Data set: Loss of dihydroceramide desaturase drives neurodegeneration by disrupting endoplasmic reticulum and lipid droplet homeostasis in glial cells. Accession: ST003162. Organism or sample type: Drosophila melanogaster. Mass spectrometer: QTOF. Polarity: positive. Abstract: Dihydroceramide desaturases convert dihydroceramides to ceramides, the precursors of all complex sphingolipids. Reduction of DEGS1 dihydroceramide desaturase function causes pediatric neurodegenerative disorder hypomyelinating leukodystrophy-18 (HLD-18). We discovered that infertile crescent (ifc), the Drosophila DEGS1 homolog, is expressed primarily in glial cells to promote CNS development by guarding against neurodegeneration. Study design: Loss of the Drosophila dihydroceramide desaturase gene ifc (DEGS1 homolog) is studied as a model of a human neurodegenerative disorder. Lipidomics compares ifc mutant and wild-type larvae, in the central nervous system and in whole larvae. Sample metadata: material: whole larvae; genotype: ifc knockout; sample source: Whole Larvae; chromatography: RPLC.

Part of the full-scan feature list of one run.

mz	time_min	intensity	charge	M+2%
965.703	0.59	8.3e3	1	-
909.714	0.59	7.7e3	1	-
946.769	0.59	7.4e3	1	-
937.742	0.59	7.4e3	1	-
962.761	0.59	7.3e3	1	-
906.769	0.59	7.2e3	1	41
951.721	0.59	7.1e3	1	-
934.730	0.59	7.0e3	-	-
963.689	0.59	7.0e3	1	-
944.752	0.59	6.7e3	1	-
933.719	0.59	6.6e3	-	-
932.717	0.59	6.5e3	-	-
949.709	0.59	6.5e3	1	-
911.727	0.59	6.2e3	1	-
953.732	0.59	6.2e3	1	-
921.749	0.59	6.2e3	1	72
967.716	0.59	6.1e3	-	-
925.707	0.59	5.6e3	1	-
918.735	0.59	5.3e3	1	-
939.689	0.59	5.3e3	-	-
916.790	0.59	5.3e3	1	-
928.752	0.59	5.2e3	-	-
974.732	0.59	5.1e3	1	-
942.732	0.59	5.0e3	1	-
979.679	0.59	4.9e3	1	-
923.694	0.59	4.9e3	1	-
920.748	0.59	4.9e3	-	-
876.796	0.59	4.7e3	1	-
902.813	0.59	4.6e3	1	-
836.630	0.59	4.4e3	-	-
976.746	0.59	4.4e3	1	-
937.677	0.59	4.3e3	1	-
956.723	0.59	4.3e3	-	-
902.740	0.59	4.3e3	-	-
981.691	0.59	4.3e3	1	-
822.641	0.59	4.2e3	-	-
927.722	0.59	4.2e3	-	-
918.807	0.59	4.1e3	1	-
820.630	0.59	4.0e3	-	-
972.718	0.59	3.9e3	-	-
907.701	0.59	3.7e3	1	-
941.706	0.59	3.6e3	-	-
895.730	0.59	3.6e3	-	-
957.713	0.59	3.5e3	-	-
969.734	0.59	3.4e3	-	-
897.741	0.59	3.3e3	1	-
382.405	0.59	3.3e3	-	-
827.592	0.59	3.3e3	-	-
815.588	0.59	3.3e3	-	-
977.671	0.59	3.3e3	-	-
961.675	0.59	3.1e3	-	-
988.709	0.59	3.1e3	1	-
947.695	0.59	3.1e3	-	-
985.741	0.59	3.0e3	-	-
878.733	0.59	3.0e3	-	-
841.583	0.59	3.0e3	-	-
838.635	0.59	2.9e3	-	-
988.850	0.59	2.9e3	1	-
983.711	0.59	2.9e3	1	-
842.589	0.59	2.8e3	-	-
843.591	0.59	2.8e3	-	-
825.591	0.59	2.8e3	1	-
312.362	0.59	2.8e3	-	-
284.332	0.59	2.7e3	-	-
792.645	0.59	2.7e3	-	-
883.691	0.59	2.6e3	-	-
813.603	0.59	2.6e3	-	-
893.718	0.59	2.6e3	-	-
881.756	0.59	2.6e3	-	-
894.717	0.59	2.5e3	-	-
995.675	0.59	2.5e3	-	-
155.107	0.59	2.5e3	-	-
799.589	0.59	2.5e3	1	106
949.787	0.59	2.5e3	-	-
818.617	0.59	2.5e3	-	-
993.658	0.59	2.4e3	-	-
970.722	0.59	2.4e3	-	-
766.648	0.59	2.3e3	-	-
829.596	0.59	2.3e3	-	-
824.640	0.59	2.3e3	-	-
914.755	0.59	2.3e3	-	-
814.602	0.59	2.2e3	-	-
1042.826	0.59	2.2e3	1	90
782.640	0.59	2.2e3	-	-
997.689	0.59	2.2e3	-	-
891.778	0.59	2.1e3	-	-
797.620	0.59	2.1e3	-	-
874.778	0.59	2.0e3	-	-
880.720	0.59	2.0e3	-	-
828.607	0.59	1.9e3	-	-
1015.863	0.59	1.9e3	-	-
764.639	0.59	1.9e3	-	-
817.590	0.59	1.9e3	-	-
803.594	0.59	1.9e3	-	-
899.767	0.59	1.7e3	-	-
788.607	0.59	1.7e3	-	-
1028.831	0.59	1.7e3	-	-
136.062	0.59	1.6e3	-	-
991.730	0.59	1.6e3	-	-
850.779	0.59	1.4e3	-	-
521.492	0.59	1.4e3	-	-
899.684	0.59	1.4e3	-	-
1006.708	0.59	1.2e3	-	-
220.935	0.60	5.7e3	-	-
229.097	0.60	4.2e3	-	-
242.119	0.60	3.4e3	-	-
242.917	0.60	2.7e3	-	-
156.077	0.60	2.4e3	-	-
110.070	0.60	2.3e3	-	-
304.300	0.60	1.6e3	-	-
108.044	0.60	1.6e3	-	-
175.119	0.60	1.6e3	-	-
140.035	0.60	1.4e3	-	-
168.102	0.60	1.4e3	-	-
200.071	0.60	2.0e3	-	-
129.102	0.60	1.4e3	-	-
440.862	0.61	2.3e3	-	-
114.091	0.61	2.2e3	-	-
770.807	0.63	3.2e3	-	-
332.331	0.63	2.2e3	-	-
228.089	0.64	3.2e3	-	-
118.123	0.64	1.6e3	-	-
80.050	0.64	1.4e3	-	-
638.807	0.64	1.3e3	-	-
123.090	0.65	1.8e3	-	-
418.880	0.65	3.8e3	-	-
83.060	0.66	1.5e3	-	-
57.070	0.66	1.4e3	-	-
81.913	0.67	1.4e3	-	-
60.081	0.68	7.4e3	-	-
632.793	0.68	1.2e3	-	-
439.213	0.70	3.3e3	-	-
266.244	0.71	2.9e3	1	-
125.107	0.73	2.5e3	-	-
90.935	0.73	1.6e3	-	-
136.112	0.73	1.5e3	-	-
122.096	0.74	2.1e3	-	-
236.903	0.74	1.3e3	-	-
396.899	0.75	6.3e3	-	-
127.073	0.75	5.0e3	-	-
95.085	0.75	1.3e3	-	-
263.081	0.75	1.3e3	-	-
85.910	0.75	1.9e3	-	-
453.228	0.77	4.0e3	-	-
139.051	0.78	1.5e3	-	-
343.258	0.79	2.5e3	-	-
610.811	0.79	1.7e3	-	-
85.076	0.80	3.2e3	-	-
329.243	0.80	1.6e3	-	-
355.242	0.82	6.1e3	-	-
370.261	0.82	2.0e3	1	-
104.135	0.83	5.9e3	-	-
239.225	0.84	6.5e3	-	-
504.353	0.84	2.0e3	-	-
131.112	0.84	1.4e3	-	-
83.911	0.84	4.4e3	-	-
82.913	0.84	1.3e3	-	-
100.112	0.85	5.8e3	-	-
616.825	0.86	2.1e3	-	-
88.087	0.86	1.9e3	-	-
356.245	0.86	1.4e3	-	-
395.256	0.87	3.5e3	-	-
381.241	0.87	2.5e3	-	-
397.379	0.87	2.2e3	-	-
139.123	0.87	1.9e3	-	-
138.092	0.87	1.8e3	-	-
131.162	0.87	1.6e3	-	-
112.087	0.87	1.4e3	-	-
572.862	0.88	6.4e3	-	-
144.982	0.88	2.6e3	-	-
142.118	0.88	2.6e3	-	-
241.222	0.88	2.5e3	-	-
436.093	0.88	1.5e3	-	-
135.084	0.89	2.0e3	-	-
153.138	0.89	1.6e3	-	-
111.091	0.89	1.6e3	-	-
368.261	0.89	3.0e3	-	-
105.954	0.91	7.8e3	-	-
594.844	0.91	3.9e3	-	-
418.082	0.91	1.3e3	-	-
437.098	0.92	2.0e3	1	-
97.076	0.93	2.9e3	-	-
394.260	0.93	1.3e3	-	-
588.829	0.94	2.0e3	-	-
434.848	0.95	1.8e3	-	-
341.226	0.95	1.7e3	-	-
764.792	0.95	1.6e3	-	-
726.844	0.96	3.3e3	-	-
354.245	0.96	1.9e3	-	-
93.037	0.96	1.5e3	-	-
962.739	0.96	1.4e3	-	-
748.826	0.97	4.0e3	-	-
155.129	0.98	4.3e3	-	-
528.899	0.98	3.0e3	-	-
131.962	0.99	1.8e3	-	-
1100.753	0.99	1.7e3	-	-
225.209	0.99	2.5e3	-	-
566.846	0.99	1.7e3	-	-
317.241	0.99	1.3e3	-	-
786.774	1.00	1.5e3	-	-
